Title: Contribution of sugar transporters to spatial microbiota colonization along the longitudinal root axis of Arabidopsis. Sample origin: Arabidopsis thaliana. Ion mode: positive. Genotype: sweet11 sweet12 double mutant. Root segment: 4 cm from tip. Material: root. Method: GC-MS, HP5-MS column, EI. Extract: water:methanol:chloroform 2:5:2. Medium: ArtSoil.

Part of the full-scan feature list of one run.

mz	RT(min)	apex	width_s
70.0	15.27	2.0e3	2
98.0	15.27	1.7e3	2
221.1	15.28	4.6e3	2
227.1	15.29	1.9e3	1
333.1	15.32	2.0e3	2
292.1	15.32	1.7e3	2
319.1	15.32	1.8e3	3
189.0	15.33	2.6e3	2
361.1	15.33	1.9e3	2
217.1	15.33	1.4e4	2
218.1	15.33	4.3e3	2
219.0	15.33	2.0e3	2
305.1	15.33	1.9e3	2
243.0	15.33	1.7e3	2
103.0	15.34	3.8e3	3
129.0	15.34	3.4e3	2
291.1	15.39	1.7e3	2
293.2	15.44	7.4e3	2
129.0	15.45	3.7e3	2
311.2	15.46	3.0e3	2
145.0	15.46	2.2e3	3
340.0	15.46	2.6e3	1
211.0	15.46	4.2e3	2
243.0	15.46	3.1e3	2
201.1	15.49	1.8e3	5
197.0	15.49	1.9e3	2
135.0	15.50	3.0e3	2
411.1	15.50	1.9e3	2
116.0	15.52	5.9e3	2
101.0	15.52	2.1e3	3
117.0	15.53	1.1e4	2
161.0	15.53	3.7e3	2
381.1	15.53	3.4e3	2
361.2	15.53	1.9e3	2
286.2	15.54	3.9e3	2
157.0	15.55	2.4e3	2
229.1	15.55	2.3e3	2
319.1	15.55	1.5e4	2
205.1	15.55	1.5e4	2
305.1	15.55	1.1e4	2
333.1	15.55	9.8e3	2
103.0	15.55	6.6e3	3
189.0	15.55	4.5e3	2
306.1	15.55	3.9e3	2
307.1	15.55	3.5e3	2
359.1	15.55	3.5e3	2
277.1	15.55	3.4e3	2
143.0	15.55	2.2e3	2
217.1	15.55	1.7e4	2
204.0	15.55	4.0e3	2
433.2	15.55	2.9e3	2
331.1	15.55	2.5e3	2
435.2	15.55	2.3e3	1
266.9	15.58	3.4e3	2
401.0	15.58	2.8e3	2
326.9	15.58	1.9e3	2
369.1	15.58	1.5e4	1
341.0	15.58	4.4e3	2
279.0	15.58	2.2e3	2
342.0	15.58	1.7e3	1
429.0	15.58	1.7e3	1
355.1	15.59	8.3e3	2
265.0	15.59	2.8e3	2
140.0	15.59	6.0e3	2
110.1	15.63	3.6e3	2
175.0	15.63	1.9e3	2
84.1	15.63	1.7e4	2
71.1	15.63	1.6e4	2
89.0	15.63	1.5e4	2
85.1	15.63	1.3e4	2
112.1	15.63	1.1e4	2
135.1	15.63	8.4e3	2
115.0	15.63	7.4e3	2
174.1	15.63	7.0e3	1
96.1	15.63	6.3e3	2
255.2	15.63	6.2e3	2
87.0	15.63	5.0e3	2
86.0	15.63	4.9e3	2
139.1	15.63	4.0e3	2
189.0	15.63	3.6e3	2
100.0	15.63	2.8e3	2
141.0	15.63	2.8e3	2
90.0	15.63	2.7e3	2
196.1	15.63	2.4e3	2
181.0	15.63	2.1e3	2
114.1	15.63	1.8e3	2
142.1	15.63	1.8e3	2
94.1	15.63	1.7e3	2
237.1	15.63	1.7e3	1
109.1	15.63	1.4e4	2
299.2	15.63	1.4e4	1
99.1	15.63	1.3e4	2
227.1	15.63	1.2e4	2
215.1	15.63	1.2e4	2
188.1	15.63	1.1e4	1
70.1	15.63	1.1e4	2
173.1	15.63	1.1e4	1
241.1	15.63	1.0e4	2
213.1	15.63	9.9e3	1
283.2	15.63	8.9e3	1
